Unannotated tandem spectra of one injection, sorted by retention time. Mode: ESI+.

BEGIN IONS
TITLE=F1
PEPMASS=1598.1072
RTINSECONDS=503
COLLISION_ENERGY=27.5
110.0206 154
146.9819 445
152.8921 137
167.7473 156
175.1082 139
184.0734 999
185.1501 145
521.6964 206
542.4942 340
645.4871 903
736.3101 245
740.9228 226
769.4799 333
792.5754 256
END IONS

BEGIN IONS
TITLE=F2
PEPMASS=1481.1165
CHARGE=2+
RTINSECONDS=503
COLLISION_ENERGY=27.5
542.4926 712
543.4948 257
595.4752 125
645.4870 135
646.4905 92
666.4845 999
667.4889 495
719.4700 74
725.5587 623
726.5618 330
727.5682 110
769.4850 74
828.5506 92
2284.1970 79
END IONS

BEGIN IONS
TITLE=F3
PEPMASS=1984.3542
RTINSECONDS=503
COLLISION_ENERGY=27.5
184.0738 999
185.0769 27
198.0896 63
291.0204 30
397.6168 31
478.3293 66
542.4937 43
550.3335 62
645.4913 56
769.4713 55
806.5805 40
868.5938 39
868.7996 37
1659.3192 48
END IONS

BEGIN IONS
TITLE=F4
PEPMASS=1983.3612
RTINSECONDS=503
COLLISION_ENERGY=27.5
139.9925 50
167.7476 47
181.5450 47
184.0738 999
198.0893 101
296.0515 65
305.5838 59
478.3314 84
484.9566 70
550.3348 92
645.4871 123
882.1359 96
1142.2659 79
END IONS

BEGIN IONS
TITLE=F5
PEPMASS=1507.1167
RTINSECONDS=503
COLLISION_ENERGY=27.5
146.9820 407
158.5816 190
184.0741 448
491.2235 198
542.4904 999
570.5167 234
621.4904 267
666.4837 458
667.4940 262
745.4730 213
880.0035 192
987.2217 222
1151.3639 190
1289.4750 222
END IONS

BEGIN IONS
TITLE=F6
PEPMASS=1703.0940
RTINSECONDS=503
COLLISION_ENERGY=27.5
142.7381 145
152.9214 123
364.0244 175
393.5922 252
645.4810 999
646.4958 641
657.7661 269
668.7835 251
701.0357 218
769.4887 303
770.4918 228
END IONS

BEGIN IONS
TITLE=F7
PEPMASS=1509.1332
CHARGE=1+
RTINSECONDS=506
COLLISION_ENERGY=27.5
104.1073 11
125.0002 31
184.0739 999
806.5724 16
END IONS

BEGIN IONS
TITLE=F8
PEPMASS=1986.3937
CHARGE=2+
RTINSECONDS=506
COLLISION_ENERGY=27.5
542.4930 277
543.4974 74
623.5023 97
645.4875 999
646.4913 301
666.4852 356
667.4935 87
725.5599 241
726.5676 84
769.4808 725
770.4815 198
828.5544 794
829.5573 257
830.3964 28
END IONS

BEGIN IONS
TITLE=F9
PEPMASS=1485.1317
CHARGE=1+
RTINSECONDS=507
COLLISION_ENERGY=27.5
104.1075 21
125.0003 38
184.0739 999
393.1516 16
782.5614 14
946.0679 16
1020.8975 15
END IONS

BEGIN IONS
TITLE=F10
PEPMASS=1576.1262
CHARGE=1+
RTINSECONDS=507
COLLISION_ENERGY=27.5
124.9997 11
146.4922 11
152.3423 11
160.0032 12
176.7530 11
184.0739 999
188.6508 15
220.1984 14
291.6648 17
645.4836 22
1196.2117 23
1412.1111 24
END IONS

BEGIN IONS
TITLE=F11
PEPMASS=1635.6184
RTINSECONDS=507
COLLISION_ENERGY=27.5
146.9822 269
184.0738 71
198.0896 61
513.2405 30
623.5039 112
624.5079 79
645.4877 999
646.4909 812
647.4944 55
769.4798 342
770.4837 273
771.4860 25
828.5525 154
829.5574 147
END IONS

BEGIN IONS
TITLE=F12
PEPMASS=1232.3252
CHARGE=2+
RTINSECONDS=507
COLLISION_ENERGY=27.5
169.5310 44
228.6693 49
259.5069 53
460.6582 58
623.5105 142
645.4882 999
646.4911 695
647.4940 83
769.4774 500
770.4810 280
771.4942 81
828.5538 399
829.5541 273
830.5616 127
END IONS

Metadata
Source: Mus musculus
Instrument: Thermo Q Exactive Orbitrap
Sample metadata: material: blood plasma; medium: linoleic acid-enriched diet; treatment: dimethyl fumarate; diet: LA; chromatography: Reversed phase; Thermo Acclaim C30 (150 x 2.1mm,3um); sample source: Plasma
Title: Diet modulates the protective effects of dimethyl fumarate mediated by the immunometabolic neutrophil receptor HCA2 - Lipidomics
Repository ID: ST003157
